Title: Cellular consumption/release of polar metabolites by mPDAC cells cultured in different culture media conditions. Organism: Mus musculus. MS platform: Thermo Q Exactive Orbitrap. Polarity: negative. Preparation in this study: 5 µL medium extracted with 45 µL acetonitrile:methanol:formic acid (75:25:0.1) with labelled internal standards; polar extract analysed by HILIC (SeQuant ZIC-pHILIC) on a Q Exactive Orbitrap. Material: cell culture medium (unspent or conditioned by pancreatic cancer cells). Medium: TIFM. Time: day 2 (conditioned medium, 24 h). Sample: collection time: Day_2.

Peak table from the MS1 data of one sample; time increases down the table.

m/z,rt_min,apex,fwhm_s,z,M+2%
523.062,11.91,1.2e5,12,1,-
265.045,11.91,3.4e4,18,-,-
393.047,11.91,2.6e4,13,-,-
94.990,11.91,2.6e4,11,-,-
184.996,11.91,2.4e4,13,-,-
163.989,11.91,2.1e4,13,-,-
357.002,11.93,2.3e5,13,1,-
180.054,11.93,6.4e4,12,-,-
212.039,11.93,5.8e4,11,-,-
545.043,11.93,3.1e4,12,-,-
469.048,11.93,3.1e4,17,-,-
349.004,11.93,2.1e4,8,-,-
282.965,11.95,8.3e4,21,-,-
444.918,11.95,7.0e4,13,1,-
435.069,11.95,3.5e4,7,-,-
685.118,11.95,3.4e4,7,-,-
514.909,11.95,3.1e4,17,-,-
273.015,11.95,2.2e4,12,-,-
312.939,11.95,2.0e4,8,-,-
226.944,11.97,2.1e5,15,-,-
414.981,11.97,1.8e5,17,1,-
436.932,11.97,1.0e5,21,1,-
445.019,11.97,8.8e4,8,-,-
416.969,11.97,8.1e4,13,-,-
447.066,11.97,7.9e4,15,1,-
232.954,11.97,5.9e4,12,-,-
519.056,11.97,5.7e4,7,-,-
234.961,11.97,3.3e4,12,-,-
310.933,11.97,3.3e4,12,-,-
361.032,11.97,3.2e4,11,-,-
300.981,11.97,2.8e4,19,-,-
443.921,11.97,2.6e4,11,-,-
160.963,11.97,2.5e4,13,-,-
324.922,11.97,2.5e4,12,-,-
306.079,11.97,2.4e4,12,-,-
342.941,11.97,2.3e4,13,-,-
291.972,11.97,2.1e4,6,-,-
358.954,11.99,2.0e5,17,1,7
154.976,11.99,1.9e5,12,-,-
156.983,11.99,8.8e4,11,-,-
116.929,11.99,7.4e4,24,-,-
287.965,11.99,6.5e4,15,-,-
492.958,11.99,5.1e4,18,-,-
281.007,11.99,3.4e4,13,-,-
522.895,11.99,2.2e4,13,-,-
288.962,12.01,2.2e5,13,-,-
365.944,12.01,7.1e4,12,-,-
378.984,12.01,4.8e4,13,-,-
343.953,12.01,3.5e4,23,-,-
263.964,12.01,2.8e4,17,-,-
174.042,12.01,2.2e4,34,-,-
510.969,12.03,1.8e5,17,1,-
186.991,12.03,5.2e4,18,-,-
588.947,12.03,5.1e4,15,-,-
229.954,12.03,3.2e4,8,-,-
434.988,12.06,3.6e4,13,-,-
159.484,12.06,3.5e4,21,-,-
341.943,12.06,3.1e4,21,-,-
311.171,12.08,3.1e4,47,-,-
170.998,12.10,1.8e5,63,-,-
275.091,12.10,1.7e5,12,1,-
76.971,12.10,1.6e5,12,-,-
221.033,12.10,1.4e5,32,-,-
272.934,12.10,3.0e4,12,-,-
265.150,12.10,2.5e4,17,-,-
147.050,12.10,2.1e4,34,-,-
125.025,12.12,3.4e4,40,-,-
440.136,12.12,2.9e4,12,-,-
368.062,12.12,2.2e4,10,-,-
302.003,12.12,2.1e4,19,-,-
227.131,12.12,2.0e4,32,-,-
350.097,12.14,6.2e4,13,-,-
137.942,12.14,5.6e4,17,-,-
80.917,12.14,5.1e4,55,-,-
314.890,12.14,4.1e4,12,-,-
154.064,12.14,3.0e4,23,-,-
196.905,12.14,2.4e4,55,-,-
91.023,12.14,2.1e4,24,-,-
276.105,12.16,1.2e5,16,-,-
350.912,12.16,5.7e4,39,-,-
78.919,12.16,5.4e4,41,-,-
474.178,12.16,4.9e4,13,-,-
334.962,12.16,2.5e4,8,-,-
171.068,12.16,2.4e4,52,-,-
196.931,12.16,2.4e4,28,-,-
310.011,12.16,2.3e4,12,-,-
410.880,12.16,2.1e4,18,-,-
133.993,12.16,2.1e4,41,-,-
467.145,12.16,2.0e4,5,-,-
139.977,12.16,2.0e4,59,-,-
423.935,12.18,4.3e4,13,-,-
330.864,12.18,3.5e4,45,-,-
119.000,12.18,3.2e4,17,-,-
362.061,12.18,2.4e4,22,-,-
273.885,12.18,2.4e4,62,-,-
320.014,12.18,2.3e4,19,-,-
264.911,12.18,2.0e4,12,-,-
122.010,12.18,2.0e4,15,-,-
135.946,12.20,1.6e5,18,-,-
411.093,12.20,9.9e4,34,1,-
332.901,12.20,6.4e4,22,-,-
414.879,12.20,5.2e4,19,1,-
428.890,12.20,3.9e4,36,-,-
474.846,12.20,3.8e4,13,-,-
116.036,12.20,2.9e4,29,-,-
255.884,12.20,2.5e4,38,-,-
231.943,12.20,2.4e4,15,-,-
272.885,12.22,1.1e5,55,-,-
184.970,12.22,3.5e4,41,-,-
348.906,12.22,2.4e4,17,-,-
236.931,12.22,2.2e4,19,-,-
96.978,12.24,1.9e5,35,-,-
174.956,12.24,1.8e5,34,-,-
336.901,12.24,9.3e4,39,-,-
298.120,12.24,7.2e4,12,-,-
233.926,12.24,6.1e4,16,-,-
286.914,12.24,4.4e4,29,-,-
234.923,12.24,3.8e4,33,-,-
298.916,12.24,3.5e4,38,-,-
149.010,12.24,3.1e4,15,-,-
142.918,12.24,3.0e4,29,-,-
325.187,12.24,2.9e4,30,-,-
209.936,12.24,2.8e4,13,-,-
637.925,12.24,2.8e4,17,-,-
350.864,12.24,2.8e4,56,-,-
253.078,12.24,2.5e4,28,-,-
236.955,12.24,2.0e4,27,-,-
208.936,12.26,2.3e5,18,-,-
252.886,12.26,1.6e5,51,-,-
210.933,12.26,9.3e4,18,-,-
224.918,12.26,5.2e4,18,-,-
94.977,12.26,5.1e4,6,-,-
332.862,12.26,3.9e4,40,-,-
297.975,12.26,3.5e4,16,-,-
188.094,12.26,3.4e4,36,-,-
485.138,12.26,3.3e4,33,-,-
499.153,12.26,3.0e4,18,-,-
155.948,12.26,2.5e4,23,-,-
173.959,12.28,2.6e5,35,1,-
254.884,12.28,1.8e5,50,-,-
313.934,12.28,4.2e4,27,-,-
140.920,12.28,3.8e4,28,-,-
162.962,12.28,3.1e4,24,-,-
190.037,12.28,2.4e4,22,-,-
137.988,12.30,2.1e4,52,-,-
94.978,12.32,6.2e4,6,-,-
205.037,12.32,5.4e4,30,-,-
166.968,12.32,3.6e4,12,-,-
423.971,12.32,2.9e4,6,-,-
76.971,12.34,1.9e5,21,-,-
212.061,12.34,1.6e5,16,-,-
496.899,12.34,7.7e4,13,1,-
195.907,12.34,7.2e4,57,-,-
147.041,12.34,5.8e4,15,-,-
74.994,12.34,3.3e4,24,-,-
478.888,12.34,3.0e4,10,-,-
662.399,12.34,2.5e4,24,-,-
418.921,12.36,2.3e5,15,1,10
400.911,12.36,1.5e5,12,1,-
116.930,12.36,1.2e5,38,-,-
323.932,12.36,6.9e4,15,-,-
184.063,12.36,3.0e4,38,-,-
113.050,12.36,2.4e4,53,-,-
140.073,12.36,2.2e4,24,-,-
667.928,12.36,2.2e4,22,-,-
123.990,12.36,2.0e4,32,-,-
226.944,12.38,1.8e5,13,-,-
148.966,12.38,8.5e4,11,-,-
94.985,12.38,6.9e4,12,-,-
74.025,12.38,3.5e4,13,-,-
255.094,12.38,3.4e4,15,-,-
203.058,12.38,3.1e4,40,-,-
264.954,12.38,2.2e4,15,-,-
120.013,12.38,2.2e4,40,-,-
156.938,12.40,8.0e4,13,-,-
240.075,12.40,7.8e4,24,-,-
245.954,12.40,7.4e4,13,-,-
169.987,12.40,5.0e4,12,-,-
277.966,12.40,4.0e4,45,-,-
143.036,12.40,3.2e4,18,-,-
637.945,12.40,3.1e4,7,-,-
288.013,12.40,2.6e4,11,-,-
138.981,12.40,2.6e4,15,-,-
132.869,12.40,2.4e4,59,-,-
382.900,12.40,2.3e4,13,-,-
134.866,12.40,2.1e4,27,-,-
367.453,12.40,2.0e4,10,-,-
631.219,12.42,2.2e5,13,-,-
94.994,12.42,5.7e4,11,-,-
324.929,12.42,4.9e4,16,-,-
630.215,12.42,3.1e4,15,-,-
709.129,12.42,2.4e4,12,-,-
315.105,12.44,1.4e5,13,-,-
633.134,12.44,1.3e5,12,1,14
353.152,12.44,7.1e4,15,-,-
655.116,12.44,5.1e4,12,-,-
633.214,12.44,3.1e4,11,-,-
731.111,12.44,3.0e4,17,-,-
253.886,12.44,2.3e4,30,-,-
402.908,12.44,2.2e4,8,-,-
285.124,12.46,7.7e4,15,-,-
188.941,12.46,5.8e4,35,-,-
243.049,12.46,4.4e4,15,-,-
334.961,12.46,4.0e4,16,-,-
653.200,12.46,3.8e4,12,-,-
189.042,12.46,3.2e4,18,-,-
299.112,12.46,2.2e4,12,-,-
314.603,12.46,2.1e4,16,-,-
306.069,12.48,4.5e4,12,-,-
228.934,12.48,3.2e4,35,-,-
677.099,12.48,3.0e4,10,-,-
96.978,12.50,2.0e5,5,-,-
227.080,12.50,1.7e5,12,-,-
90.995,12.50,6.4e4,15,-,-
158.011,12.50,5.9e4,38,-,-
264.962,12.50,5.6e4,12,-,-
865.172,12.50,2.9e4,6,-,-
88.989,12.52,2.2e5,10,-,-
270.105,12.52,1.5e5,11,-,-
235.956,12.52,1.5e5,32,-,-
288.952,12.52,8.3e4,12,-,-
200.988,12.52,8.2e4,33,-,-
340.933,12.52,3.9e4,18,-,-
312.902,12.52,2.9e4,13,-,-
116.961,12.52,2.3e4,27,-,-
320.898,12.52,2.2e4,28,-,-
154.949,12.54,1.8e5,35,-,-
262.955,12.54,1.5e5,12,-,-
292.894,12.54,8.8e4,11,-,-
311.904,12.54,6.6e4,12,-,-
258.923,12.54,5.7e4,62,-,-
122.969,12.54,4.8e4,39,-,-
272.073,12.54,4.3e4,18,-,-
256.993,12.54,4.1e4,21,-,-
192.913,12.54,2.7e4,8,-,-
290.959,12.54,2.2e4,12,-,-
352.113,12.56,1.2e5,10,-,-
370.872,12.56,7.8e4,29,1,-
406.906,12.56,6.6e4,34,-,-
247.059,12.56,5.9e4,7,-,-
484.883,12.56,5.4e4,10,-,-
169.100,12.56,3.9e4,12,-,-
94.985,12.56,3.7e4,11,-,-
287.956,12.56,3.4e4,6,-,-
492.188,12.56,2.9e4,10,-,-
366.930,12.56,2.9e4,15,-,-
456.087,12.56,2.5e4,10,-,-
194.942,12.56,2.3e4,34,-,-
255.086,12.58,5.9e4,7,-,-
210.974,12.58,4.7e4,17,-,-
335.905,12.58,2.6e4,40,-,-
220.938,12.58,2.3e4,36,-,-
87.009,12.60,1.2e5,6,-,-
216.983,12.60,9.4e4,12,-,-
197.960,12.60,5.3e4,79,-,-
134.974,12.60,2.4e4,34,-,-
272.924,12.62,7.8e4,7,-,-
271.927,12.62,6.5e4,7,-,-
166.959,12.62,4.8e4,40,-,-
348.906,12.64,1.2e5,7,-,-
94.985,12.64,6.4e4,10,-,-
244.967,12.64,3.2e4,23,-,-
174.939,12.66,1.2e5,11,-,-
450.952,12.68,2.0e5,13,1,-
138.972,12.68,1.4e5,16,-,-
105.937,12.68,3.5e4,67,-,-
74.213,12.68,2.9e4,8,-,-
118.943,12.70,1.1e5,14,-,-
159.481,12.70,1.0e5,11,-,-
378.994,12.70,6.6e4,14,-,-
252.917,12.70,5.7e4,12,-,-
85.163,12.70,3.0e4,6,-,-
216.911,12.72,1.8e5,10,-,-
134.037,12.72,1.0e5,14,-,-
350.363,12.72,5.7e4,11,-,-
155.000,12.72,4.7e4,19,-,-
158.936,12.72,4.0e4,8,-,-
190.994,12.74,2.2e5,16,-,-
196.925,12.74,1.2e5,6,-,-
294.399,12.74,4.9e4,20,-,-
130.999,12.74,4.0e4,13,-,-
99.418,12.74,3.7e4,18,-,-
155.718,12.74,2.8e4,5,-,-
94.972,12.74,2.7e4,25,-,-
310.971,12.76,1.2e5,11,-,-
391.035,12.76,9.8e4,6,-,-
98.957,12.76,7.3e4,13,-,-
340.995,12.76,5.1e4,7,-,-
384.525,12.76,4.9e4,19,-,-
293.178,12.76,4.3e4,8,-,-
238.130,12.76,3.8e4,13,-,-
115.603,12.76,3.8e4,20,-,-
98.796,12.76,3.6e4,7,-,-
142.052,12.76,3.6e4,19,-,-
104.414,12.76,3.3e4,22,-,-
90.031,12.76,2.7e4,21,-,-
86.022,12.76,2.7e4,14,-,-
74.212,12.76,2.7e4,8,-,-
147.031,12.78,1.8e5,21,-,-
383.050,12.78,1.7e5,10,-,-
190.989,12.78,1.5e5,13,-,-
173.018,12.78,1.5e5,12,-,-
188.418,12.78,8.5e4,13,-,-
184.704,12.78,5.5e4,17,-,-
136.086,12.78,4.9e4,18,-,-
586.761,12.78,4.7e4,21,-,-
168.752,12.78,4.4e4,21,-,-
149.316,12.78,4.4e4,18,-,-
320.558,12.78,4.3e4,21,-,-
107.594,12.78,4.1e4,13,-,-
287.175,12.78,3.7e4,11,-,-
115.922,12.78,3.6e4,13,-,-
340.865,12.78,3.5e4,10,-,-
165.602,12.78,3.4e4,23,-,-
98.785,12.78,3.3e4,15,-,-
85.169,12.78,3.1e4,13,-,-
73.602,12.78,2.8e4,20,-,-
117.436,12.78,2.8e4,14,-,-
88.768,12.78,2.7e4,6,-,-
74.187,12.78,2.5e4,18,-,-
231.001,12.80,1.6e5,12,-,-
301.016,12.80,1.1e5,14,-,-
297.000,12.80,7.7e4,19,-,-
523.372,12.80,6.9e4,18,-,-
159.542,12.80,6.8e4,13,-,-
332.953,12.80,6.5e4,10,-,-
340.900,12.80,6.0e4,10,-,-
216.295,12.80,5.7e4,22,-,-
159.426,12.80,5.5e4,13,-,-
85.251,12.80,5.4e4,14,-,-
256.744,12.80,5.0e4,21,-,-
469.736,12.80,4.9e4,18,-,-
166.988,12.80,4.7e4,12,-,-
411.493,12.80,4.6e4,8,-,-
152.924,12.80,4.3e4,8,-,-
173.091,12.80,4.2e4,19,-,-
88.799,12.80,3.8e4,17,-,-
72.391,12.80,3.8e4,11,-,-
136.087,12.80,3.8e4,11,-,-
121.235,12.80,3.6e4,17,-,-
119.313,12.80,3.6e4,13,-,-
90.447,12.80,3.5e4,8,-,-
103.898,12.80,3.3e4,8,-,-
119.947,12.80,3.2e4,20,-,-
89.206,12.80,3.2e4,21,-,-
71.502,12.80,2.8e4,10,-,-
93.443,12.80,2.5e4,21,-,-
212.991,12.82,1.7e5,13,-,-
159.484,12.82,1.4e5,8,-,-
116.026,12.82,1.3e5,17,-,-
199.046,12.82,8.7e4,13,-,-
250.988,12.82,7.1e4,17,-,-
405.032,12.82,6.9e4,11,-,-
523.383,12.82,5.6e4,14,-,-
77.015,12.82,5.4e4,14,-,-
159.423,12.82,5.2e4,20,-,-
449.955,12.82,4.9e4,14,-,-
92.470,12.82,4.7e4,18,-,-
162.539,12.82,4.7e4,18,-,-
128.692,12.82,4.5e4,19,-,-
232.614,12.82,4.5e4,20,-,-
109.795,12.82,4.2e4,18,-,-
115.948,12.82,3.9e4,13,-,-
74.201,12.82,3.8e4,14,-,-
146.693,12.82,3.7e4,18,-,-
144.137,12.82,3.7e4,15,-,-
74.844,12.82,3.6e4,18,-,-
81.197,12.82,3.6e4,20,-,-
97.989,12.82,3.6e4,14,-,-
98.767,12.82,3.4e4,10,-,-
264.923,12.82,3.4e4,13,-,-
86.410,12.82,3.3e4,18,-,-
74.218,12.82,3.3e4,14,-,-
77.757,12.82,3.0e4,8,-,-
74.200,12.82,2.9e4,13,-,-
82.637,12.82,2.7e4,14,-,-
217.018,12.84,1.8e5,14,-,-
865.166,12.84,6.7e4,12,-,-
436.949,12.84,5.4e4,13,-,-
250.851,12.84,5.1e4,20,-,-
115.940,12.84,4.3e4,8,-,-
197.527,12.84,4.3e4,14,-,-
74.193,12.84,4.1e4,16,-,-
125.903,12.84,4.1e4,18,-,-
141.648,12.84,3.8e4,13,-,-
94.773,12.84,3.4e4,18,-,-
123.869,12.84,3.3e4,11,-,-
113.226,12.84,3.3e4,21,-,-
91.713,12.84,3.1e4,13,-,-
90.019,12.84,3.0e4,24,-,-
71.795,12.84,3.0e4,16,-,-
196.038,12.86,2.2e5,19,-,-
191.035,12.86,2.0e5,27,-,-
191.043,12.86,2.0e5,11,-,-
637.922,12.86,8.8e4,5,-,-
234.986,12.86,6.0e4,20,-,-
192.245,12.86,4.2e4,21,-,-
108.137,12.86,3.8e4,22,-,-
85.185,12.86,3.1e4,17,-,-
96.133,12.86,3.1e4,20,-,-
